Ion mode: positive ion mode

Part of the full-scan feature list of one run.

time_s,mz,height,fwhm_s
355,272.933,7.5e3,5
355,291.646,7.4e3,2
355,126.990,4.8e3,20
355,584.368,3.7e3,3
355,442.353,3.2e3,4
355,291.196,5.2e3,4
356,605.551,6.0e3,13
356,440.276,3.4e3,3
357,256.958,3.3e3,4
357,436.281,3.7e3,3
357,566.276,6.8e3,3
357,269.643,5.1e3,4
357,302.615,4.4e3,3
358,504.305,9.9e3,4
358,526.296,8.9e3,4
358,398.325,7.9e3,4
358,269.647,5.7e3,3
358,236.999,4.7e3,11
358,125.084,4.5e3,6
358,217.104,4.0e3,22
358,526.290,8.8e3,3
358,61.008,7.7e3,180
359,495.325,9.2e3,5
359,304.152,7.8e3,2
359,117.958,3.2e3,76
359,652.288,3.5e3,4
360,473.197,1.6e4,3
360,258.623,1.2e4,3
360,500.273,1.1e4,3
360,457.401,9.6e3,3
360,516.240,8.9e3,3
360,337.274,7.5e3,4
360,455.188,4.8e3,4
360,229.142,3.1e3,2
360,502.294,2.2e4,2
360,590.321,1.2e4,4
360,460.278,6.7e3,2
360,518.291,6.1e3,3
361,188.920,1.5e4,1
361,318.877,1.1e4,1
361,319.194,8.0e3,3
361,231.907,7.0e3,16
361,343.192,3.2e3,3
361,459.356,2.1e4,3
361,550.298,6.6e3,3
361,283.657,3.7e3,2
361,333.625,3.3e3,4
361,483.247,1.8e4,3
361,272.159,1.5e4,4
361,542.562,1.4e4,2
361,313.635,1.4e4,4
361,627.295,1.4e4,3
361,330.121,1.2e4,4
361,588.312,9.7e3,4
361,551.316,9.2e3,3
361,521.985,8.1e3,2
361,240.099,6.0e3,4
361,531.327,5.7e3,2
361,308.622,5.4e3,4
361,372.528,5.3e3,3
361,551.811,5.0e3,3
361,581.799,4.4e3,3
361,643.275,4.1e3,4
361,619.256,3.9e3,3
361,437.373,3.9e3,2
361,689.259,3.8e3,4
361,610.309,3.4e3,2
361,589.785,3.4e3,3
361,594.266,3.2e3,3
362,626.273,4.5e3,4
362,279.948,3.8e3,2
362,470.325,5.6e3,4
362,472.339,4.1e3,3
362,316.607,3.8e3,4
363,436.281,1.6e4,4
364,330.338,7.5e3,3
364,229.142,3.9e3,5
364,635.283,2.1e4,3
364,634.274,1.1e4,4
364,612.292,7.1e3,3
364,218.151,3.9e3,4
364,313.154,3.9e3,3
365,633.267,6.7e3,4
365,326.129,5.8e3,3
365,611.284,5.8e3,4
365,307.154,5.0e3,3
365,125.082,4.2e3,3
365,184.985,4.0e3,48
365,651.252,4.0e3,3
365,448.343,7.3e3,3
365,670.183,4.8e3,3
365,256.954,3.2e3,11
365,272.936,7.5e3,8
366,272.933,6.7e3,4
366,616.343,4.3e3,4
366,424.342,2.1e4,2
366,466.292,4.1e3,2
367,141.000,1.1e4,44
367,255.942,9.8e3,3
367,234.040,3.2e3,16
367,235.169,8.4e3,4
367,468.344,3.8e3,3
367,147.034,3.5e3,11
367,376.332,3.5e3,3
368,273.646,1.1e4,4
368,125.087,4.9e3,6
368,149.082,3.7e3,23
368,99.513,5.6e3,46
369,246.626,1.2e4,3
369,476.271,9.3e3,3
369,492.241,6.0e3,3
369,546.353,1.3e4,3
369,246.623,1.2e4,3
369,304.656,7.1e3,3
369,449.196,5.8e3,3
369,530.320,6.2e3,5
369,592.334,5.9e3,3
369,506.361,5.3e3,4
369,292.653,3.6e3,3
369,250.627,3.4e3,4
370,279.233,1.6e4,4
370,494.285,5.9e3,2
370,340.320,4.5e3,5
370,484.282,3.5e3,3
370,480.343,8.6e3,3
370,502.343,8.1e3,3
370,269.163,7.6e3,4
370,595.260,4.2e3,4
370,568.339,4.0e3,3
370,280.174,1.7e4,3
370,301.636,1.7e4,4
370,564.313,1.5e4,3
370,507.323,1.3e4,3
370,535.295,1.2e4,3
370,259.658,1.1e4,3
370,762.978,7.3e3,2
370,318.118,7.3e3,4
370,269.643,7.0e3,3
370,518.732,6.8e3,2
370,665.258,6.0e3,4
370,374.188,5.7e3,4
370,460.258,5.6e3,3
370,526.300,5.4e3,3
370,991.661,5.1e3,2
370,267.943,4.7e3,3
370,457.201,4.1e3,3
370,281.171,4.0e3,3
370,297.149,3.7e3,3
370,527.308,3.7e3,4
370,497.977,1.2e4,3
370,295.193,1.2e4,3
370,356.529,8.9e3,3
370,557.800,7.3e3,3
370,549.308,5.9e3,3
370,354.231,5.8e3,3
370,618.246,4.7e3,3
370,619.261,4.5e3,3
370,565.785,4.2e3,3
370,576.275,4.1e3,3
370,602.271,4.0e3,4
370,524.301,3.7e3,3
370,797.476,3.6e3,2
370,327.124,3.3e3,3
370,805.462,3.1e3,2
371,586.308,9.8e3,3
371,318.621,8.5e3,3
371,648.273,4.4e3,4
371,337.221,4.7e3,2
371,277.669,3.5e3,3
371,504.345,3.4e3,3
372,255.942,8.0e3,2
372,332.330,4.7e3,3
373,185.114,5.3e3,6
373,301.074,3.8e3,47
373,612.288,3.1e3,3
373,225.911,4.7e3,16
373,229.142,3.4e3,4
373,282.903,3.4e3,6
374,272.933,6.0e3,2
374,236.999,3.5e3,4
374,303.231,1.2e4,3
374,126.992,4.1e3,2
374,217.104,3.9e3,11
374,149.081,3.4e3,5
374,218.154,3.3e3,2
375,504.306,1.2e4,3
375,184.002,1.0e4,3
375,255.945,1.0e4,3
375,115.962,7.1e3,136
375,605.552,5.8e3,5
375,125.083,4.5e3,8
375,184.985,4.5e3,6
375,796.538,1.1e4,3
375,642.361,7.2e3,7
375,337.273,4.7e3,4
375,229.139,3.5e3,2
375,90.507,1.5e4,49
375,630.308,6.1e3,3
375,133.063,3.5e3,66
375,334.631,4.3e3,2
